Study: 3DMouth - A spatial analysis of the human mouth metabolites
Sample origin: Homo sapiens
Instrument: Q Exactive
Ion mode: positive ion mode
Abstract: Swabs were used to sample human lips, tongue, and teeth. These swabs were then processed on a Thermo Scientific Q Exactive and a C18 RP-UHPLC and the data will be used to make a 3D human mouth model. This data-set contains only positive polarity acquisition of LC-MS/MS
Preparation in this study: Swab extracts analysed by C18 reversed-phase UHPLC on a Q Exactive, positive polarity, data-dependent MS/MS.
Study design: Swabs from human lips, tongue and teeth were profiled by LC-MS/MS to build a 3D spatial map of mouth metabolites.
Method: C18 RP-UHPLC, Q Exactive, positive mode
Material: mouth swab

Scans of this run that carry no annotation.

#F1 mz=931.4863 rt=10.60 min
LARGE [15-100%]: [103.0757, 147.1034]
SMALL [0-15%]: [89.0603, 225.0462, 104.0791, 147.0471, 299.0614, 95.0164, 133.0876, 91.0588, 447.3565, 167.0571]

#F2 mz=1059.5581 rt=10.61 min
LARGE [15-100%]: [103.0757, 147.1015]
SMALL [0-15%]: [104.0802, 89.0604, 95.0173, 133.0875, 147.0488, 225.0461, 117.0926]

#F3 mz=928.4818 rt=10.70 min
LARGE [15-100%]: [103.0757, 147.1016]
SMALL [0-15%]: [89.0602, 95.0162, 133.0861, 104.0803, 147.0490, 299.0664, 91.0590, 225.0470, 87.0454, 117.0926]

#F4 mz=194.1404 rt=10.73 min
LARGE [15-100%]: [136.0886, 112.0872, 194.1428, 177.1132, 111.0919, 110.0716, 153.1153, 149.0841, 85.0774, 151.0997, 97.0764, 109.0763, 95.0607, 123.0666, 124.0886, 152.1201, 122.0714, 98.0716, 150.1044, 138.1026, 108.0561, 83.0617, 125.0837, 111.0807]
SMALL [0-15%]: [137.1088, 153.0789, 179.1316, 150.0662, 135.0934, 178.1364, 152.0947, 81.0460, 134.0713, 126.1028, 135.0665, 167.0950]

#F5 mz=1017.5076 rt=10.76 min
LARGE [15-100%]: [103.0757, 147.1035]
SMALL [0-15%]: [89.0602, 104.0802, 1017.5099, 95.0172, 147.0489]

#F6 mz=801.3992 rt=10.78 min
LARGE [15-100%]: [103.0757, 147.1015]
SMALL [0-15%]: [89.0612, 226.9553, 158.9663, 90.9781, 95.0170, 104.0797, 147.0480, 363.2038, 451.2562]

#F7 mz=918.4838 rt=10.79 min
LARGE [15-100%]: [103.0757]
SMALL [0-15%]: [147.1033, 890.6577, 902.1913, 89.0609, 890.2785, 890.8506, 539.3109, 407.2294, 901.4530, 319.1772, 158.9657, 895.6088, 905.4744, 226.9536, 872.0751, 890.4757]

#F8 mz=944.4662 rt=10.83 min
LARGE [15-100%]: [103.0768, 226.9513, 944.4542, 90.9780, 158.9662, 437.1916]
SMALL [0-15%]: [900.4468, 916.8500, 923.0040, 301.2144, 911.0923, 147.1035, 931.6591, 932.0943, 862.9467, 140.0700, 362.9306, 904.0038, 184.8910, 899.2598, 166.1102, 82.0980, 102.0610, 209.2668, 245.1858]

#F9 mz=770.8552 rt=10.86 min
LARGE [15-100%]: [226.9512, 158.9639, 90.9771, 103.0758, 362.9264]
SMALL [0-15%]: [294.9388, 430.9130, 147.1034, 226.9302, 758.5871]

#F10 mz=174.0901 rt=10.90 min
LARGE [15-100%]: [151.9406, 133.9301, 169.9511, 92.9042]
SMALL [0-15%]: [116.9720, 174.0903, 135.0807, 110.9145, 134.0713]

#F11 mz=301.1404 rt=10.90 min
LARGE [15-100%]: [301.1426, 269.8971, 297.8971, 239.8865, 151.9428, 209.8789, 211.8944]
SMALL [0-15%]: [82.9462, 90.9776, 184.8910, 221.8811, 80.9490, 238.8800, 237.8962, 249.8745, 162.9091, 287.9112, 110.0723, 88.0772, 169.9534, 174.9580, 96.9229, 149.9426, 172.1215, 234.7361, 237.7278, 133.9315]

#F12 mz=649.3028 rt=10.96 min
LARGE [15-100%]: [155.0701, 217.1071, 173.0833]
SMALL [0-15%]: [389.1856, 111.0451, 522.9584, 103.0763, 392.9152, 393.8857, 83.0503, 113.0663]

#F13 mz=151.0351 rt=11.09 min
LARGE [15-100%]: [128.0192, 88.0047, 97.0099, 100.0246, 105.0035, 107.9601, 146.0296, 118.0350, 129.0202, 115.9642, 126.9721, 100.0148]
SMALL [0-15%]: [111.9685, 144.9824, 133.9746, 140.9510, 89.0023, 86.9931, 138.9799, 123.0139, 129.9789, 102.9483, 78.9992, 101.0253, 105.9632, 110.0087, 82.0142, 127.9721, 111.0204, 130.0164, 106.0043, 145.9826, 98.0075, 87.0045, 113.9637, 141.9499]

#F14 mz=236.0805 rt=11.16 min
LARGE [15-100%]: [213.9224, 236.0802, 155.0702, 201.9227, 163.0301, 183.9126, 84.9602, 169.9326, 203.9381, 214.0852, 231.9369]
SMALL [0-15%]: [99.9885, 117.9991, 219.9364, 115.9656, 214.9252, 206.9816, 179.1089, 113.9645, 229.0758, 172.9794, 102.9716, 193.0995, 119.0024, 228.9117, 181.0408, 159.0692, 155.9765, 83.0869, 181.0639, 111.0455, 83.0502, 230.9601]

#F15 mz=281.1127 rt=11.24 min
LARGE [15-100%]: [231.8992, 259.8942, 236.8781, 219.0763, 208.8835, 241.8873, 84.9603, 226.8931, 237.0870, 193.0974, 89.0602]
SMALL [0-15%]: [213.8917, 107.0719, 249.9144, 253.8847, 113.9652, 254.8897, 218.8690, 220.0816, 229.9071, 231.8784, 190.8745, 257.8789, 175.0518, 215.9064, 238.0946, 159.9706, 264.8765, 155.9757, 102.9713, 224.8808]
